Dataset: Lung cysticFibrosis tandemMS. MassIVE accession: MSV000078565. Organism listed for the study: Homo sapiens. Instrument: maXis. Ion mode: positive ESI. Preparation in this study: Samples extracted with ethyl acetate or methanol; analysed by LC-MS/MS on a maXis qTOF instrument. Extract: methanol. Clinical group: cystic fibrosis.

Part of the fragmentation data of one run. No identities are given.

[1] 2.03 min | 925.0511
peak_mz   RA
-------------------
175.9849  2
232.8910  2
321.9286  2
488.9970  2
565.9692  4
677.9730  5
776.2543  2
789.9912  6
801.5893  2
922.0112  100
922.1824  3
923.0118  24

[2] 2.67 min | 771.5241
peak_mz   RA
-------------------
158.1152  18
159.1174  27
223.0656  22
235.1337  24
377.2843  18
383.2238  20
422.8605  21
423.2615  28
429.2171  20
435.3167  27
438.2910  42
450.7189  18
479.3152  22
480.2896  20
483.2502  21
498.3275  20
520.7216  29
530.4546  20
538.1157  25
539.3579  18
555.3596  23
555.4065  19
556.4009  27
567.7727  18
573.3985  21
574.4083  18
595.3893  100
596.3965  79
597.3983  20
613.4002  19
614.3950  31
615.4315  22
645.9009  19
655.4265  27
684.1391  25
690.8108  26

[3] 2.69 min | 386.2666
peak_mz   RA
-------------------
105.1378  73
107.0806  92
116.1075  78
155.1027  94
158.1147  75
159.1124  78
207.0313  81
219.2079  68
229.2166  60
249.9106  78
293.2175  71
307.3722  100
316.8511  62
319.8968  71
340.9375  70
361.2441  71
383.2512  95
383.7655  94
384.1925  83
384.2285  68
384.6936  57

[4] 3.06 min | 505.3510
peak_mz   RA
-------------------
97.9892   33
155.0607  48
173.9585  33
224.1606  48
235.7444  30
252.8694  46
261.9566  26
300.1119  37
307.8712  48
311.0630  53
344.2074  37
381.3413  49
406.9959  40
409.0012  39
412.7030  44
432.9059  50
442.8555  32
451.2769  54
453.4984  40
461.7889  32
477.0342  33
486.2466  34
489.4588  30
503.1938  33
503.2563  42
503.3220  100
503.6800  30

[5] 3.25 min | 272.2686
peak_mz   RA
-------------------
107.0917  6
114.0946  6
119.0823  5
131.0442  4
134.9999  5
137.0417  4
158.9743  15
170.1953  4
181.0056  4
183.1693  5
184.0697  4
199.9677  5
201.0771  7
211.9841  4
218.8781  5
219.0881  5
219.1902  4
219.2265  7
220.0069  5
224.2398  14
230.0759  5
230.1090  5
236.2402  4
236.7320  4
245.0128  6
247.0880  4
250.0836  4
252.2560  5
253.8320  4
253.8732  4
254.2483  100
255.2489  6
256.9637  4
257.0721  4
259.0767  5
260.1146  4

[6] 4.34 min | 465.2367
peak_mz   RA
-------------------
157.0814  8
203.1737  8
208.8963  10
208.9279  7
224.1131  6
271.7253  8
293.8109  6
295.9666  8
307.8644  6
310.2567  10
316.6814  6
323.2292  9
325.2245  8
336.1791  6
340.9158  7
345.1310  10
368.3768  8
393.9816  9
403.9996  9
406.7956  7
406.8398  6
407.2189  100
407.2733  7
408.2252  15
409.2228  7
412.7438  9
413.0146  9
425.2188  21
426.0186  8
426.2301  6
427.1881  6
443.2369  7
444.0289  6
465.2330  8

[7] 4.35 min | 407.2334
peak_mz   RA
-------------------
129.0590  69
161.0960  70
184.0805  59
206.2361  95
268.7846  53
279.1803  53
305.1890  62
317.3646  61
321.2090  63
322.2101  74
326.2294  80
335.9890  58
341.2468  81
345.0382  68
346.7994  93
347.2020  72
348.2041  58
348.4167  69
359.1899  72
365.1986  72
366.2144  100
367.2316  59
369.9511  77
384.0693  62
384.2620  73
387.2026  51
402.2096  55
404.2430  49
404.3190  47
404.7792  76
405.3478  85

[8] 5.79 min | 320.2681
peak_mz   RA
-------------------
162.0851  60
174.9177  53
201.0750  48
208.9424  73
233.0338  45
235.9615  64
238.8952  49
239.9326  52
248.0995  66
252.9139  52
254.0098  100
266.1626  74
275.3282  62
276.8984  57
279.0445  45
301.1367  66
318.2554  69

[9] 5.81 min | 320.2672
peak_mz   RA
-------------------
155.1077  81
168.9285  78
188.0180  54
217.0337  76
230.0578  69
233.0731  97
240.0772  100
250.0522  91
251.3153  59
257.9373  76
259.1786  78
274.1111  74
296.9118  93
297.0969  84
299.1167  66
318.1805  74
318.2728  68

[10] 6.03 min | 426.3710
peak_mz   RA
-------------------
104.0920  90
133.0836  79
149.1332  90
184.0699  95
187.8517  62
192.9632  92
241.1451  100
242.0635  85
260.9240  89
265.2512  80
270.9190  84
288.9275  90
295.1863  70
300.8293  66
321.2257  69
323.2184  95
332.1531  67
337.1792  80
340.8864  75
343.1989  79
347.2261  66
354.1856  87
366.7899  84
367.2732  66
367.8194  67
369.9056  69
371.8712  79
380.9492  67
384.2063  69
385.1974  80
386.7605  97
388.3549  95
399.8476  64
406.9079  72
423.1883  80
424.2723  67

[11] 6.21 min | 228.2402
peak_mz   RA
-------------------
96.9287   24
109.9091  22
114.9673  19
116.1481  24
128.9483  25
131.9751  19
145.9311  100
155.9389  25
160.9598  25
162.8889  19
162.9676  22
163.9397  26
164.9342  23
166.9588  36
178.0282  20
181.9496  37
183.0886  21
183.1802  16
185.0942  15
185.9234  26
186.9544  45
187.9689  21
188.0753  17
195.9454  26
197.1140  31
209.9413  17
212.1262  23
213.1009  19
226.1278  18

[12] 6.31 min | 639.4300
peak_mz   RA
-------------------
133.9848  100
175.1492  88
217.0718  82
226.9453  77
244.8946  81
249.1533  67
290.2545  74
307.9655  93
314.8500  72
341.2389  79
368.3574  65
373.1996  98
419.1746  67
421.1606  68
460.1274  65
468.9519  63
477.2298  89
513.5511  70
528.7975  88
537.5256  68
550.7983  77
555.7492  79
559.1077  75
571.7193  61
579.4611  72
580.2516  98
582.3141  89
593.7719  77
596.1302  84
596.9854  88
619.4510  96
624.0993  77
626.9255  89
635.4345  75
637.3495  84
